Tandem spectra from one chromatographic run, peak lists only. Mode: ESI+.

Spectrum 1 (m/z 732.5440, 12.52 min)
91.0792 7 / 133.0828 3 / 184.0626 2 / 184.0803 10 / 186.0746 7 / 192.1853 2 / 223.2050 3 / 271.1579 4 / 335.2990 3 / 401.1753 3 / 425.1913 2 / 449.2896 3 / 466.8235 3 / 590.3682 3 / 591.5366 100 / 592.5177 2 / 592.5374 13 / 592.5563 3 / 593.5267 3 / 623.0894 2 / 680.2420 3 / 687.4279 3.

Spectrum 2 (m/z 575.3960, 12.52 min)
73.0244 53 / 108.0920 71 / 117.9615 53 / 121.1016 65 / 163.1475 53 / 227.9355 65 / 247.0983 59 / 247.2331 53 / 263.2406 59 / 303.1063 71 / 319.2262 59 / 429.3352 59 / 515.3398 76 / 523.7839 82 / 529.2828 59 / 529.4053 59 / 539.1462 100.

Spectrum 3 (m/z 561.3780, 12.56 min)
205.1648 41 / 257.2703 41 / 296.7703 47 / 377.1123 35 / 431.9045 53 / 477.0286 100 / 517.2154 41 / 551.7549 41.

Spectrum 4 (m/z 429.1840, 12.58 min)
69.0530 34 / 83.0881 30 / 96.0927 30 / 119.9983 26 / 121.0630 24 / 121.1013 31 / 158.9620 24 / 173.0417 26 / 187.1212 31 / 204.9715 82 / 207.0721 36 / 212.1165 72 / 257.1779 27 / 259.9931 27 / 284.0952 30 / 285.0359 28 / 298.1709 57 / 311.2930 38 / 317.0802 100 / 317.0951 86 / 324.1145 45 / 327.1551 27 / 337.7814 31 / 389.2687 24.

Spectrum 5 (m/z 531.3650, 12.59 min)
107.9777 84 / 245.1297 61 / 259.9184 41 / 265.2109 69 / 301.1002 59 / 335.1094 47 / 345.2258 37 / 402.4699 47 / 457.2647 41 / 473.2009 41 / 492.0601 100 / 504.2138 53.

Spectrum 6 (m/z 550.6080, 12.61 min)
128.0806 95 / 184.0889 95 / 203.0715 86 / 239.0458 67 / 240.2325 88 / 246.1041 42 / 257.0942 60 / 337.2202 67 / 383.1825 100 / 384.1870 49 / 384.1992 93 / 392.3669 63 / 490.4906 42 / 495.1962 42 / 503.1938 56.

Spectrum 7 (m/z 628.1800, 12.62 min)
207.0359 2 / 223.0645 17 / 224.0658 3 / 267.0008 8 / 268.0035 3 / 281.0509 14 / 282.0540 3 / 297.0724 2 / 297.0825 5 / 298.0859 3 / 341.0176 12 / 342.0202 3 / 355.0718 100 / 356.0679 15 / 356.0857 6 / 371.1028 29 / 372.1048 8 / 372.1199 3 / 429.0912 14 / 430.0954 2.

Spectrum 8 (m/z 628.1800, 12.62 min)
223.0641 21 / 224.0628 2 / 267.0005 5 / 281.0518 10 / 281.0657 2 / 297.0832 4 / 341.0185 7 / 341.0298 2 / 342.0229 3 / 355.0705 100 / 356.0711 17 / 371.1027 30 / 372.1001 7 / 429.0886 11 / 430.0871 3.

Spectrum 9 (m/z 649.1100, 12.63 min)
171.1387 6 / 203.0721 11 / 216.9220 5 / 217.0787 5 / 248.9892 7 / 258.9533 6 / 265.9838 6 / 285.0646 6 / 319.1272 16 / 335.6689 6 / 337.2535 8 / 369.2968 6 / 372.7496 14 / 393.2321 5 / 472.3402 5 / 524.2529 6 / 565.3453 6 / 604.5507 6 / 608.9633 8 / 622.1441 10 / 649.1126 100.

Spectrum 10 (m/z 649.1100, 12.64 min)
178.1030 5 / 252.1040 4 / 292.9731 10 / 393.3649 5 / 507.2381 3 / 562.0196 3 / 581.1530 3 / 609.4167 3 / 609.5265 3 / 632.2330 4 / 649.1155 100.

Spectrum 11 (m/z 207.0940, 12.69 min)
66.0330 6 / 83.0601 33 / 84.0430 5 / 84.0477 4 / 91.0552 5 / 91.0621 5 / 97.9571 5 / 98.9568 9 / 98.9650 31 / 101.9970 5 / 107.0545 4 / 122.9871 4 / 123.9970 6 / 124.0863 16 / 124.0977 14 / 124.9686 17 / 146.0959 6 / 148.0886 100 / 149.0941 6 / 151.1279 4 / 165.1177 15 / 166.0937 5.

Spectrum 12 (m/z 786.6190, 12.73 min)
183.2007 1 / 250.1357 1 / 263.0929 1 / 264.1581 1 / 314.0378 1 / 344.0699 1 / 344.2190 1 / 347.0825 1 / 401.3893 1 / 525.3918 1 / 529.9489 2 / 589.7245 1 / 599.2142 2 / 652.4531 1 / 704.9048 1 / 713.6426 1 / 729.5183 1 / 740.5877 1 / 752.9026 1 / 786.6262 100.

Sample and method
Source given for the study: cover crops
Preparation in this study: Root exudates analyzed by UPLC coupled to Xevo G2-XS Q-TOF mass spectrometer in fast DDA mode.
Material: root exudate
Data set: CoverCrop RootExudates LCMS/MS DDA
Repository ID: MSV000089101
